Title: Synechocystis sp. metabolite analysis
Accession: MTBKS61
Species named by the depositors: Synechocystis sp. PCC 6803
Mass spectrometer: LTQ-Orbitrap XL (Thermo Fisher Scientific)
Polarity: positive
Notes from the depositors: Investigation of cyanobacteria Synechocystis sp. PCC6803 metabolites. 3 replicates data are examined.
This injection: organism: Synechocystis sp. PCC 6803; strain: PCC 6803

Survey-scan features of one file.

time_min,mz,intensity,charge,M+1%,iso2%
16.37,413.0130,3.7e4,-,-,-
16.37,359.9417,3.6e4,-,-,-
16.37,625.9258,3.3e4,-,-,-
16.42,476.1609,1.2e5,-,-,-
16.42,1058.0920,1.0e5,-,-,-
16.42,277.0381,9.0e4,-,-,-
16.42,269.9725,8.3e4,-,-,-
16.42,1058.8436,8.2e4,-,-,-
16.42,453.1213,6.3e4,-,-,-
16.42,235.1847,6.0e4,-,-,-
16.42,1249.5062,5.3e4,1,46,-
16.42,151.0352,3.9e4,-,-,-
16.42,345.0256,3.9e4,-,-,-
16.42,317.9363,3.3e4,-,-,-
16.42,385.9237,3.2e4,-,-,-
16.42,285.9464,3.2e4,-,-,-
16.48,1410.1189,1.2e5,3,175,-
16.48,166.0532,1.2e5,-,-,-
16.48,235.1765,5.9e4,-,-,-
16.48,1412.1246,4.0e4,-,-,-
16.48,810.4415,3.7e4,2,88,-
16.48,1123.7202,3.4e4,-,-,-
16.54,1057.8411,5.3e4,-,-,-
16.54,388.1448,4.8e4,-,-,-
16.54,1146.7538,4.8e4,-,-,-
16.54,236.9980,4.5e4,-,-,-
16.54,334.1243,3.9e4,-,-,-
16.54,590.1240,3.6e4,-,-,-
16.59,164.0553,2.2e5,-,-,-
16.59,1058.3424,1.2e5,-,-,-
16.59,208.0446,1.1e5,-,-,-
16.59,1527.1279,4.0e4,-,-,-
16.65,1058.5934,1.2e5,-,-,-
16.65,192.0516,9.4e4,-,-,-
16.65,829.8940,8.1e4,1,26,-
16.65,665.1896,5.5e4,-,-,-
16.65,541.6147,5.2e4,-,-,-
16.65,415.4483,4.5e4,-,-,-
16.65,384.0623,4.1e4,-,-,-
16.65,1059.0949,3.7e4,-,-,-
16.65,239.1059,3.3e4,-,-,-
16.65,988.3845,3.2e4,-,-,-
16.71,306.1295,2.1e5,-,-,-
16.71,553.5954,6.2e4,-,-,-
16.76,710.0542,9.1e4,1,28,-
16.76,830.0553,6.4e4,-,-,-
16.76,560.1220,3.7e4,-,-,-
16.76,587.3034,3.5e4,-,-,-
16.76,914.0168,3.3e4,-,-,-
16.82,642.0668,1.9e5,1,23,-
16.82,702.0879,1.2e5,1,15,-
16.82,346.0273,1.1e5,-,-,-
16.82,762.0678,1.0e5,1,24,-
16.82,302.0634,5.0e4,-,-,-
16.82,548.2694,4.9e4,-,-,-
16.82,846.0291,4.6e4,-,-,-
16.82,930.2584,4.6e4,1,50,-
16.82,718.0617,4.2e4,-,-,-
16.82,1185.2332,4.0e4,1,57,-
16.82,362.0012,3.6e4,-,-,-
16.82,898.0429,3.3e4,-,-,-
16.82,746.0517,3.2e4,-,-,-
16.87,1089.9850,2.0e5,2,107,-
16.87,1141.2694,1.7e5,1,46,17
16.87,694.0803,1.5e5,1,19,-
16.87,299.5505,1.1e5,2,26,-
16.87,1163.2511,9.7e4,1,43,-
16.87,307.5366,8.5e4,2,28,-
16.87,658.1240,8.2e4,1,26,-
16.87,778.0418,7.3e4,1,21,-
16.87,724.0698,5.9e4,-,-,-
16.87,291.5617,5.5e4,-,-,-
16.87,1100.9758,5.5e4,2,96,-
16.87,839.7168,5.4e4,2,77,-
16.87,861.2034,4.3e4,-,-,-
16.87,883.1854,4.0e4,-,-,-
16.87,1157.2434,3.5e4,1,45,-
16.87,740.0440,3.4e4,-,-,-
16.87,1179.2250,3.2e4,-,-,-
16.92,204.0866,1.9e5,1,9,-
16.92,692.2005,1.3e5,1,24,-
16.92,1294.5161,9.2e4,1,63,-
16.92,370.0992,8.2e4,-,-,-
16.92,177.0246,7.0e4,-,-,-
16.92,542.1366,6.4e4,1,27,-
16.92,340.0192,5.5e4,-,-,-
16.92,560.1306,5.5e4,-,-,-
16.92,560.1255,4.9e4,-,-,-
16.92,1361.7619,4.6e4,-,-,-
16.92,551.3514,3.6e4,-,-,-
16.92,1362.2633,3.1e4,-,-,-
16.97,1272.5347,5.3e4,1,67,-
16.97,560.1669,4.6e4,-,-,-
16.97,175.1310,3.9e4,-,-,-
16.97,245.0767,3.7e4,-,-,-
16.97,1080.2176,3.5e4,-,-,-
17.02,1168.4209,5.1e4,1,71,-
17.02,1080.8857,4.4e4,-,-,-
17.02,289.0058,4.0e4,-,-,-
17.07,262.1032,9.9e4,-,-,-
17.07,332.0174,7.1e4,-,-,-
17.07,292.1139,5.4e4,-,-,-
17.07,561.1390,4.1e4,-,-,-
17.07,415.6991,3.6e4,-,-,-
17.07,605.2047,3.6e4,-,-,-
17.13,176.1062,2.2e5,-,-,-
17.13,779.2067,1.6e5,1,28,-
17.13,396.1433,8.1e4,-,-,-
17.13,801.1887,6.8e4,1,39,-
17.13,424.0289,6.2e4,-,-,-
17.13,372.0155,6.0e4,-,-,-
17.13,176.0970,5.2e4,-,-,-
17.13,1276.7921,4.5e4,1,64,-
17.13,499.1411,4.2e4,-,-,-
17.13,823.1705,3.8e4,-,-,-
17.13,1784.4800,3.7e4,-,-,-
17.13,795.1811,3.2e4,-,-,-
17.18,373.1805,1.7e5,-,-,-
17.18,356.0415,1.6e5,-,-,-
17.18,757.2246,1.5e5,1,20,-
17.18,417.1444,1.5e5,-,-,-
17.18,897.9628,1.3e5,2,85,-
17.18,485.1317,1.1e5,-,-,-
17.18,304.0281,1.0e5,-,-,-
17.18,784.3764,7.6e4,1,46,-
17.18,477.1591,7.0e4,-,-,-
17.18,920.4457,6.7e4,-,-,-
17.18,318.0436,5.4e4,-,-,-
17.18,976.2847,5.0e4,-,-,-
17.18,440.0027,4.6e4,-,-,-
17.18,954.3023,4.6e4,-,-,-
17.18,908.9535,4.4e4,-,-,-
17.18,411.1362,4.4e4,-,-,-
17.18,553.1193,4.2e4,-,-,-
17.18,340.0255,4.1e4,-,-,-
17.18,1294.3835,4.1e4,-,-,-
17.18,1784.9818,4.0e4,-,-,-
17.18,493.1392,3.7e4,-,-,-
17.18,817.1627,3.5e4,-,-,-
17.18,433.1182,3.5e4,-,-,-
17.18,574.1294,3.5e4,-,-,-
17.18,919.9443,3.4e4,1,50,-
17.18,810.9485,3.2e4,-,-,-
17.23,191.0662,1.9e5,-,-,-
17.23,1393.7884,1.7e5,-,-,-
17.23,176.0987,1.3e5,-,-,-
17.23,176.0953,1.0e5,-,-,-
17.23,176.1092,8.2e4,-,-,-
17.23,158.0924,7.4e4,-,-,-
17.23,1392.4514,7.2e4,-,-,-
17.23,310.0354,5.4e4,-,-,-
17.23,176.0915,4.7e4,-,-,-
17.23,492.0165,3.4e4,-,-,-
17.28,1190.6582,2.1e5,-,-,-
17.28,705.3035,1.5e5,-,-,-
17.28,1421.1170,1.1e5,3,132,-
17.28,176.1105,9.6e4,-,-,-
17.28,846.4348,3.5e4,-,-,-
17.33,1191.3265,7.7e4,-,-,-
17.33,1089.3481,5.3e4,-,-,-
17.33,1044.8410,5.2e4,2,149,-
17.33,222.0971,4.5e4,-,-,-
17.33,1360.7591,4.1e4,-,-,-
17.33,236.1777,3.8e4,-,-,-
17.33,570.3247,3.4e4,-,-,-
17.38,1392.7855,2.0e5,3,131,-
17.38,721.2635,2.0e5,1,22,-
17.38,243.0263,1.8e5,-,-,-
17.38,1394.1229,9.4e4,-,-,-
17.38,1045.0916,8.9e4,-,-,-
17.38,1066.3400,8.5e4,-,-,-
17.38,305.0007,8.4e4,-,-,-
17.38,620.1774,5.5e4,-,-,-
17.38,1394.4574,4.3e4,-,-,-
17.38,1401.1156,4.0e4,-,-,-
17.38,1407.7746,3.2e4,-,-,-
17.43,1189.6556,1.4e5,3,177,-
17.43,584.1428,8.4e4,-,-,-
17.43,1066.0892,6.7e4,-,-,-
17.43,194.1022,4.3e4,-,-,-
17.43,1081.2202,3.7e4,-,-,-
17.46,348.0702,2.3e5,-,-,-
17.46,229.1410,2.1e5,-,-,-
17.46,628.0874,1.5e5,-,-,-
17.46,1190.9921,1.2e5,-,-,-
17.46,1075.3689,1.2e5,1,47,-
17.46,1149.2716,9.7e4,-,-,-
17.46,1128.2914,8.2e4,-,-,-
17.46,748.0885,7.4e4,-,-,-
17.46,257.1623,7.2e4,-,-,-
17.46,696.0750,7.0e4,-,-,-
17.46,1423.1138,4.9e4,1,65,-
17.46,1066.8409,4.7e4,-,-,-
17.46,710.0906,4.4e4,-,-,-
17.46,1097.3506,4.2e4,-,-,-
17.46,295.0957,3.8e4,-,-,-
17.46,764.0619,3.5e4,-,-,-
17.46,850.1611,3.4e4,-,-,-
17.49,1093.9864,1.2e5,-,-,-
17.49,1105.4787,5.8e4,-,-,-
17.49,816.0760,4.0e4,-,-,-
17.49,378.0436,3.9e4,-,-,-
17.49,1672.4502,3.7e4,-,-,-
17.49,1105.9798,3.7e4,-,-,-
17.49,285.0737,3.3e4,-,-,-
17.52,1157.2747,2.0e5,-,-,-
17.52,1062.0907,1.4e5,-,-,-
17.52,304.1138,1.2e5,-,-,-
17.52,1650.4677,6.6e4,-,-,-
17.52,790.2026,6.1e4,-,-,-
17.52,599.0791,5.3e4,-,-,-
17.52,546.0734,5.1e4,-,-,-
17.52,847.2241,4.2e4,-,-,-
17.52,1110.3082,4.2e4,-,-,-
17.52,974.3688,4.0e4,-,-,-
17.55,1415.4508,1.5e5,3,188,-
17.55,1124.3020,9.3e4,2,89,-
17.55,1370.8986,8.5e4,-,-,-
17.55,1066.5908,8.1e4,-,-,-
17.55,1420.7828,6.7e4,-,-,-
17.55,1109.3086,4.6e4,2,128,-
17.55,1116.3190,4.5e4,-,-,-
17.55,1099.8235,4.4e4,-,-,-
17.55,851.2901,4.2e4,-,-,-
17.55,952.3868,3.7e4,-,-,-
17.55,1095.4901,3.3e4,-,-,-
17.58,546.2047,2.1e5,1,31,-
17.58,547.1455,1.3e5,-,-,-
17.58,1374.8997,1.1e5,1,120,-
17.58,776.1871,8.6e4,-,-,-
17.58,194.0673,8.0e4,-,-,-
17.58,1103.8235,5.6e4,-,-,-
17.58,547.1273,5.5e4,-,-,-
17.58,1372.4047,4.9e4,-,-,-
17.58,163.0713,4.7e4,-,-,-
17.58,1152.2694,4.2e4,-,-,-
17.58,1394.3811,4.0e4,-,-,-
17.58,1643.4787,3.8e4,2,157,-
17.58,855.1967,3.4e4,-,-,-
17.58,917.2825,3.4e4,-,-,-
17.61,1416.7878,2.3e5,-,-,-
17.61,1098.3184,1.8e5,2,98,-
17.61,1356.0771,1.5e5,1,50,-
17.61,546.2302,1.1e5,-,-,-
17.61,1151.8657,8.7e4,2,98,-
17.61,546.2244,8.7e4,-,-,-
17.61,546.0964,8.0e4,-,-,-
17.61,1702.4338,6.6e4,1,93,-
17.61,1135.7944,6.0e4,-,-,-
17.61,1396.8820,5.7e4,-,-,-
17.61,1658.9727,5.7e4,2,305,-
17.61,1725.4200,5.4e4,-,-,-
17.61,1597.8400,5.0e4,-,-,-
17.61,838.2232,4.8e4,-,-,-
17.61,1045.5934,4.8e4,-,-,-
17.61,893.2308,4.7e4,-,-,-
17.61,546.0443,4.4e4,-,-,-
17.61,1598.1731,4.1e4,-,-,-
17.61,176.0527,4.0e4,-,-,-
17.61,545.9794,3.8e4,3,99,-
17.61,1674.4456,3.7e4,-,-,-
17.61,1221.3424,3.1e4,2,115,-
17.64,546.1265,2.2e5,1,26,-
17.64,546.1977,2.2e5,1,23,-
17.64,546.1341,2.0e5,1,29,-
17.64,1062.3416,1.8e5,-,-,-
17.64,1094.4878,1.2e5,-,-,-
17.64,249.0716,1.1e5,-,-,-
17.64,568.1329,9.1e4,-,-,-
17.64,1094.9890,7.1e4,-,-,-
17.64,1198.8827,6.5e4,-,-,-
17.64,1121.2992,6.5e4,2,74,-
17.64,1091.2889,6.4e4,-,-,-
17.64,356.1199,6.1e4,-,-,-
17.64,1110.8076,5.5e4,-,-,-
17.64,1173.2482,5.3e4,-,-,-
17.64,1162.8566,5.3e4,2,117,-
17.64,1647.4794,4.6e4,2,160,-
17.64,1628.6568,4.0e4,-,-,-
17.64,851.7207,3.8e4,-,-,-
17.67,1102.3195,2.2e5,2,103,-
17.67,811.2842,1.8e5,1,36,-
17.67,1636.9906,1.7e5,2,264,-
17.67,681.2209,1.7e5,1,26,-
17.67,284.5721,1.7e5,-,-,-
17.67,1375.4015,1.6e5,2,84,-
17.67,1129.2842,1.4e5,1,51,28
17.67,1113.8120,1.3e5,1,30,-
17.67,1417.1217,1.2e5,-,-,-
17.67,1371.4003,1.1e5,-,-,-
17.67,1385.8907,8.5e4,2,121,-
17.67,1371.9022,8.3e4,-,-,-
17.67,1680.4535,7.8e4,1,103,47
17.67,587.2292,6.7e4,-,-,-
17.67,845.7071,6.2e4,-,-,-
17.67,1233.2695,6.2e4,-,-,-
17.67,1651.4714,5.5e4,1,54,-
17.67,1423.7817,5.3e4,-,-,-
17.67,1198.6319,4.8e4,2,92,-
17.67,1424.9478,4.7e4,-,-,-
17.67,1132.2889,4.7e4,2,75,-
17.67,1423.4469,4.2e4,1,83,-
17.67,810.8855,4.0e4,-,-,-
17.67,1669.9648,3.9e4,-,-,-
17.67,1309.0306,3.6e4,-,-,-
17.67,1267.8290,3.5e4,-,-,-
17.67,1404.8709,3.5e4,2,105,-
17.67,1909.0675,3.3e4,2,115,-
17.67,1670.4653,3.3e4,-,-,-
17.67,1273.3823,3.2e4,-,-,-
17.70,1154.4415,1.6e5,1,52,-
17.70,573.1271,1.2e5,2,51,-
17.70,1355.5755,1.1e5,1,115,21
17.70,1062.8424,1.1e5,-,-,-
17.70,591.2255,1.1e5,1,31,-
17.70,1432.1143,9.4e4,1,41,-
17.70,1151.2663,8.9e4,-,-,-
17.70,1397.3837,8.0e4,-,-,-
17.70,546.0620,6.1e4,-,-,-
17.70,1639.4982,6.1e4,-,-,-
17.70,1376.4046,6.0e4,-,-,-
17.70,546.2398,5.7e4,-,-,-
17.70,546.2748,5.6e4,-,-,-
17.70,546.2657,5.3e4,-,-,-
17.70,1408.3740,5.2e4,-,-,-
17.70,546.0515,5.1e4,-,-,-
17.70,1140.3170,4.9e4,2,96,-
17.70,546.2839,4.8e4,-,-,-
17.70,1397.8853,4.1e4,-,-,-
17.70,1382.8896,3.9e4,-,-,-
17.73,845.7337,9.8e4,2,71,-
17.73,546.2245,9.3e4,-,-,-
17.73,1646.8571,7.5e4,1,85,54
17.73,1132.3900,6.4e4,-,-,-
17.73,557.1522,6.0e4,2,70,-
17.73,1212.4032,5.9e4,1,58,-
17.73,1222.7704,5.8e4,-,-,-
17.73,609.2117,5.1e4,-,-,-
17.73,194.0662,4.1e4,-,-,-
17.73,546.3286,3.7e4,-,-,-
17.73,1309.3637,3.6e4,-,-,-
17.73,546.0020,3.5e4,3,115,-
17.73,1422.7857,3.2e4,-,-,-
17.76,1062.5921,1.3e5,-,-,-
17.76,565.1410,1.3e5,2,58,-
17.76,1131.3211,8.8e4,-,-,-
17.76,1061.8400,8.5e4,-,-,-
17.76,916.2792,7.7e4,-,-,-
17.76,546.0809,6.8e4,-,-,-
17.76,837.7216,6.1e4,-,-,-
17.76,546.2547,5.8e4,-,-,-
17.76,1372.9119,5.2e4,2,113,-
17.76,1724.4166,5.0e4,-,-,-
17.76,373.1715,4.5e4,-,-,-
17.76,1367.0683,4.2e4,-,-,-
17.76,547.1279,4.1e4,-,-,-
17.76,546.0384,3.6e4,3,85,-
17.76,1659.9749,3.6e4,-,-,-
17.76,546.0192,3.5e4,3,79,-
17.76,1086.4416,3.2e4,-,-,-
17.79,586.1600,1.9e5,1,35,-
17.79,305.1454,1.6e5,-,-,-
17.79,1100.3350,1.2e5,2,69,-
17.79,1084.9999,6.8e4,-,-,-
17.79,568.1279,5.9e4,-,-,-
17.79,1268.1617,5.1e4,-,-,-
17.79,810.4415,5.0e4,2,74,-
17.79,568.1732,5.0e4,-,-,-
17.79,846.4855,4.7e4,-,-,-
17.79,1123.3187,4.6e4,-,-,-
17.79,1145.2481,4.5e4,-,-,-
17.79,1159.2797,4.3e4,-,-,-
17.79,546.2940,4.1e4,-,-,-
17.79,548.1893,4.0e4,-,-,-
17.79,1689.9585,3.6e4,2,222,-
17.79,546.0275,3.6e4,-,-,-
17.79,262.1033,3.5e4,-,-,-
17.82,547.1937,1.0e5,-,-,-
17.82,293.0625,8.3e4,-,-,-
17.82,568.1688,7.0e4,-,-,-
17.82,1074.3375,6.6e4,-,-,-
17.82,546.2487,5.6e4,-,-,-
17.82,630.1201,4.2e4,-,-,-
17.82,1153.3028,3.8e4,-,-,-
17.85,1179.2566,8.5e4,-,-,-
17.85,1432.7828,7.6e4,-,-,-
17.85,1126.6384,4.1e4,-,-,-
17.85,1223.7733,3.5e4,-,-,-
17.85,1201.2386,3.2e4,-,-,-
17.88,1128.3127,1.7e5,-,-,-
17.88,1432.4484,8.8e4,-,-,-
17.88,1070.0884,6.2e4,-,-,-
17.88,1691.4648,4.7e4,-,-,-
17.91,1158.2780,1.0e5,-,-,-
17.91,845.4830,8.3e4,2,128,-
17.91,1074.5881,6.1e4,-,-,-
17.91,1063.0926,6.0e4,-,-,-
17.91,1426.1140,4.6e4,-,-,-
17.91,1105.9803,3.9e4,-,-,-
17.91,895.2776,3.8e4,-,-,-
